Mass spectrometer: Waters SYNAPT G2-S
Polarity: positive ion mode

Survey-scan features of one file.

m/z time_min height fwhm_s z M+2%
131.086 6.17 5.6e3 33 - -
119.086 6.17 5.4e3 16 - -
105.070 6.17 3.6e3 37 - -
203.070 6.17 3.1e3 33 - -
107.086 6.17 2.6e3 49 - -
300.217 6.23 1.4e6 17 - -
312.217 6.23 3.7e5 37 1 -
141.070 6.23 2.6e4 17 - -
302.222 6.23 2.2e4 29 - -
139.112 6.23 1.3e4 20 - -
253.143 6.23 1.2e4 17 - -
263.126 6.23 9.4e3 20 - -
151.112 6.23 7.6e3 25 - -
449.178 6.23 6.7e3 17 - -
179.107 6.23 6.1e3 34 - -
291.119 6.23 4.9e3 29 - -
161.096 6.23 4.9e3 29 - -
479.186 6.23 3.7e3 29 - -
527.243 6.23 2.9e3 17 - -
309.167 6.23 2.9e3 54 - -
219.138 6.23 2.7e3 53 - -
233.154 6.23 2.7e3 20 - -
457.203 6.29 5.3e4 12 1 -
297.167 6.29 1.1e4 16 - -
411.162 6.29 9.6e3 29 1 -
223.169 6.29 8.4e3 12 - -
133.101 6.29 7.4e3 25 - -
409.146 6.29 6.8e3 16 - -
205.159 6.29 4.8e3 29 - -
281.172 6.29 4.2e3 20 - -
187.148 6.29 3.3e3 29 - -
159.117 6.29 2.8e3 75 - -
305.185 6.29 2.5e3 37 - -
393.224 6.29 2.5e3 58 - -
217.032 6.29 2.4e3 49 - -
310.201 6.38 2.8e6 17 1 -
365.120 6.38 6.4e4 17 - -
251.128 6.38 6.2e4 29 1 -
493.167 6.38 2.8e4 13 - -
288.159 6.38 2.5e4 37 - -
477.172 6.38 1.9e4 25 - -
149.097 6.38 1.9e4 17 - -
358.258 6.38 1.7e4 21 1 -
505.240 6.38 1.6e4 24 - -
121.102 6.38 1.6e4 17 - -
165.091 6.38 1.2e4 17 - -
233.117 6.38 1.1e4 17 - -
490.264 6.38 1.1e4 17 1 -
273.110 6.38 1.0e4 33 - -
253.195 6.38 9.8e3 34 - -
189.090 6.38 8.1e3 17 - -
245.154 6.38 7.5e3 17 - -
137.060 6.38 4.8e3 29 - -
235.132 6.38 3.3e3 71 - -
281.136 6.38 3.0e3 37 - -
203.143 6.38 2.8e3 61 - -
301.141 6.38 2.7e3 58 - -
118.066 6.38 2.6e3 66 - -
289.217 6.44 1.7e4 22 - -
201.055 6.44 6.1e3 12 - -
401.213 6.44 2.7e3 37 - -
287.200 6.52 1.0e5 22 - -
367.136 6.52 6.9e4 13 1 -
413.177 6.52 3.3e4 17 1 -
430.294 6.52 2.6e4 17 1 -
199.022 6.52 1.7e4 25 - -
412.284 6.52 1.6e4 17 - -
293.136 6.52 9.9e3 17 - -
351.141 6.52 9.0e3 34 - -
549.266 6.52 7.1e3 25 - -
191.106 6.52 6.6e3 24 - -
267.122 6.52 5.7e3 25 - -
389.118 6.52 4.7e3 17 - -
354.227 6.52 4.7e3 33 - -
349.198 6.52 4.5e3 29 - -
249.110 6.52 4.2e3 25 - -
123.117 6.52 3.8e3 22 - -
355.136 6.52 3.7e3 21 - -
481.203 6.52 3.6e3 42 - -
305.172 6.52 3.2e3 29 - -
145.102 6.52 3.1e3 71 - -
247.169 6.52 3.0e3 41 - -
172.976 6.52 2.6e3 75 - -
135.117 6.52 2.6e3 75 - -
356.243 6.58 7.3e4 20 1 -
330.227 6.58 3.9e4 25 - -
274.144 6.58 1.8e4 33 - -
317.211 6.58 1.6e4 29 - -
529.260 6.58 1.6e4 17 - -
448.305 6.58 1.2e4 63 - -
533.234 6.58 1.1e4 34 - -
265.141 6.58 1.1e4 17 - -
296.125 6.58 9.0e3 17 - -
484.216 6.58 6.8e3 29 - -
437.177 6.58 5.5e3 29 - -
177.091 6.58 4.6e3 25 - -
453.208 6.58 4.0e3 70 - -
400.269 6.58 3.7e3 21 - -
239.163 6.58 3.5e3 29 - -
277.216 6.58 3.2e3 36 - -
425.177 6.58 3.0e3 17 - -
261.147 6.58 2.6e3 41 - -
381.189 6.58 2.5e3 45 - -
355.263 6.66 4.1e4 16 1 -
451.193 6.66 1.0e4 20 - -
439.193 6.66 9.6e3 29 1 -
465.172 6.66 5.6e3 29 - -
413.265 6.66 3.9e3 118 - -
163.075 6.66 3.9e3 17 - -
511.250 6.66 3.4e3 29 - -
263.163 6.66 2.9e3 46 - -
295.151 6.72 1.5e4 17 - -
344.242 6.72 1.3e4 25 - -
279.157 6.72 5.0e3 37 - -
475.192 6.72 4.3e3 17 - -
314.233 6.78 8.6e5 12 1 -
255.159 6.78 3.0e4 12 - -
428.280 6.78 1.8e4 25 - -
213.147 6.78 1.5e4 12 - -
277.141 6.78 8.4e3 16 - -
486.282 6.78 6.9e3 17 - -
353.247 6.78 4.9e3 16 - -
153.128 6.78 4.8e3 20 - -
483.219 6.78 3.0e3 34 1 -
379.245 6.78 2.9e3 16 - -
535.249 6.78 2.8e3 54 - -
412.284 6.86 1.9e5 13 - -
358.259 6.86 5.4e4 13 1 -
337.252 6.86 2.8e4 13 1 -
391.136 6.86 1.8e4 20 - -
219.174 6.86 1.2e4 29 - -
326.232 6.86 9.6e3 16 - -
357.278 6.86 9.6e3 17 - -
453.173 6.86 8.9e3 17 - -
319.242 6.86 8.8e3 25 - -
237.148 6.86 8.0e3 17 - -
257.157 6.86 5.6e3 20 - -
519.218 6.86 5.5e3 17 - -
229.125 6.86 5.0e3 29 - -
319.190 6.86 5.0e3 29 - -
215.105 6.86 4.6e3 54 - -
384.274 6.86 3.5e3 24 - -
147.117 6.86 3.3e3 41 - -
169.103 6.86 2.4e3 17 - -
441.209 6.92 4.4e4 17 1 -
535.286 6.92 3.3e4 20 - -
257.226 6.92 2.5e4 20 - -
430.294 6.92 1.6e4 17 - -
265.178 6.92 5.5e3 17 - -
189.164 6.92 5.2e3 17 - -
457.180 6.92 4.6e3 17 - -
323.183 6.92 4.4e3 29 - -
317.174 6.92 4.0e3 13 - -
275.126 6.92 3.8e3 17 - -
161.133 6.92 3.2e3 63 - -
207.174 6.92 3.1e3 29 - -
300.159 6.92 3.0e3 20 - -
386.289 6.92 2.8e3 32 - -
209.118 7.00 2.6e5 13 - -
414.299 7.00 9.5e4 17 1 -
369.151 7.00 2.3e4 12 - -
251.127 7.00 1.8e4 17 - -
261.110 7.00 1.2e4 17 1 -
344.189 7.00 6.1e3 34 - -
339.268 7.00 4.9e3 24 - -
415.194 7.00 4.4e3 22 - -
328.248 7.06 1.0e5 17 - -
489.245 7.06 3.5e4 20 - -
437.214 7.06 3.2e4 17 - -
255.211 7.06 2.8e4 17 - -
413.178 7.06 1.0e4 17 1 -
479.223 7.06 9.7e3 37 - -
340.248 7.06 9.1e3 20 - -
203.180 7.06 4.7e3 17 - -
393.151 7.06 4.6e3 20 - -
455.224 7.06 2.9e3 22 - -
313.213 7.06 2.6e3 24 - -
459.196 7.06 2.5e3 17 - -
325.162 7.14 1.1e4 15 - -
163.149 7.14 3.1e3 15 - -
343.265 7.20 8.6e3 15 - -
479.274 7.20 5.1e3 17 1 -
384.274 7.20 3.1e3 12 - -
448.305 7.25 8.2e5 15 - -
430.295 7.25 6.2e4 20 - -
355.263 7.25 6.1e4 15 - -
373.273 7.25 2.0e4 20 - -
337.252 7.25 1.6e4 20 - -
412.284 7.25 1.1e4 15 - -
199.148 7.25 2.9e3 53 - -
342.264 7.33 1.8e4 15 - -
513.267 7.33 1.7e4 12 - -
357.277 7.39 4.6e3 23 - -
271.188 7.39 3.6e3 12 - -
591.313 7.39 3.0e3 17 - -
405.224 7.53 2.4e3 12 - -
449.250 7.61 4.2e3 20 1 -
515.281 7.61 2.7e3 25 - -
285.203 7.99 8.4e3 28 - -
359.240 8.19 5.1e4 12 1 -
375.213 8.19 3.7e3 23 - -
241.178 8.27 8.6e3 28 - -
332.331 8.32 4.2e4 16 1 -
100.957 8.32 3.2e3 132 - -
271.188 8.32 2.8e3 16 - -
139.988 8.46 5.4e3 146 1 -
360.362 8.54 2.4e3 16 - -
365.136 8.65 4.2e4 15 1 -
381.109 8.65 3.6e3 15 - -
335.219 8.65 3.0e3 15 - -
335.125 8.73 2.4e5 13 - -
351.099 8.73 7.1e4 13 - -
421.232 8.73 1.1e4 13 - -
313.235 8.73 7.1e3 16 - -
149.024 8.73 4.0e3 16 - -
399.250 8.73 2.8e3 16 - -
301.141 8.87 8.6e3 16 1 -
551.327 8.93 2.9e3 16 - -
283.224 9.06 1.1e4 25 - -
327.250 9.06 8.3e3 17 - -
331.224 9.12 1.0e4 15 - -
375.250 9.12 9.1e3 15 - -
419.277 9.12 8.4e3 15 - -
463.303 9.12 7.3e3 15 - -
309.203 9.20 1.2e4 17 - -
350.266 9.20 1.0e4 12 - -
282.279 9.20 2.6e3 17 - -
297.240 9.34 1.7e4 20 1 -
561.396 9.34 1.6e4 25 - -
473.343 9.34 5.3e3 17 - -
577.371 9.34 3.9e3 28 - -
341.266 9.40 1.9e4 20 1 -
385.292 9.40 1.0e4 17 - -
429.317 9.40 5.8e3 17 - -
144.102 9.48 3.1e3 97 - -
403.244 9.48 2.6e3 20 - -
311.126 9.54 4.7e3 24 1 -
311.255 9.60 7.6e4 15 1 -
355.281 9.60 2.6e4 15 1 -
256.263 9.60 1.2e4 15 - -
327.228 9.60 4.7e3 15 - -
663.461 9.60 3.5e3 28 - -
371.254 9.60 2.7e3 15 - -
399.307 9.68 1.6e4 17 - -
270.279 9.68 1.2e4 24 - -
443.333 9.68 1.1e4 17 - -
282.279 9.68 4.2e3 17 - -
337.234 9.68 2.8e3 20 1 -
184.889 9.73 3.0e3 88 - -
325.271 9.81 1.9e4 13 1 -
369.297 9.87 4.3e3 24 - -
550.628 9.95 2.8e4 12 1 -
501.375 9.95 1.1e4 28 - -
170.097 9.95 7.2e3 241 1 -
457.349 9.95 6.2e3 15 - -
413.323 9.95 3.7e3 15 1 -
284.294 10.20 4.3e3 20 - -
495.338 10.34 2.4e3 25 - -
217.105 10.54 6.5e3 250 - -
524.358 10.54 2.7e3 15 2 -
413.265 10.67 3.0e4 16 1 -
429.240 10.67 1.8e4 16 1 -
393.296 10.67 3.8e3 16 - -
173.079 10.75 7.1e3 250 - -
553.380 10.81 2.6e3 16 - -
215.125 10.89 4.0e3 253 - -
338.341 10.95 6.3e3 12 - -
441.297 11.14 4.4e3 25 1 8
457.270 11.14 4.1e3 25 1 14
229.141 11.22 5.1e3 245 - -
125.083 11.55 2.9e3 241 - -
357.147 11.69 3.4e3 36 1 -
124.087 11.82 1.4e4 245 - -
273.167 11.94 3.1e3 248 - -
610.182 12.29 1.3e4 12 1 40
631.112 12.29 3.0e3 12 - -
705.130 12.62 2.6e3 20 1 44
684.201 12.68 4.5e3 20 1 46
553.368 12.76 8.0e3 15 - -
685.434 12.87 5.2e3 15 - -
701.407 12.87 5.2e3 15 - -
102.128 13.14 3.2e3 20 - -
128.144 13.22 3.9e3 20 - -
232.897 13.22 2.6e3 43 - -
242.925 13.28 1.3e4 15 1 10
230.141 13.28 7.2e3 17 - -
158.964 13.28 6.5e3 28 - -
103.956 13.28 5.8e3 20 - -
371.162 13.28 4.7e3 20 - -
394.873 13.28 3.7e3 15 - -
462.860 13.28 3.5e3 15 - -
144.983 13.28 3.5e3 112 - -
194.118 13.28 3.0e3 17 1 -
105.954 13.28 3.0e3 20 - -
174.938 13.28 2.7e3 20 - -
118.087 13.34 1.0e4 12 - -
247.167 13.34 6.6e3 15 - -
140.069 13.34 6.4e3 28 - -
271.167 13.34 3.2e3 15 - -
165.114 13.34 2.9e3 20 - -
139.988 13.42 5.3e4 13 - -
100.957 13.42 3.0e4 13 - -
141.984 13.42 2.0e4 13 - -
131.930 13.48 4.5e3 12 - -
184.885 13.48 3.5e3 12 - -
113.964 13.69 2.1e4 36 - -
141.959 13.69 5.8e3 44 - -
137.988 13.75 1.9e4 36 1 -
126.972 13.75 5.0e3 39 - -
191.940 13.75 3.2e3 43 - -
114.972 13.75 2.5e3 52 - -
190.933 13.81 8.0e3 51 - -
142.967 13.81 3.3e3 36 - -
117.935 13.81 3.2e3 44 - -
130.967 13.81 3.2e3 44 - -
262.857 13.81 2.4e3 36 - -
112.956 13.94 3.2e3 63 - -
159.957 13.94 3.0e3 55 - -
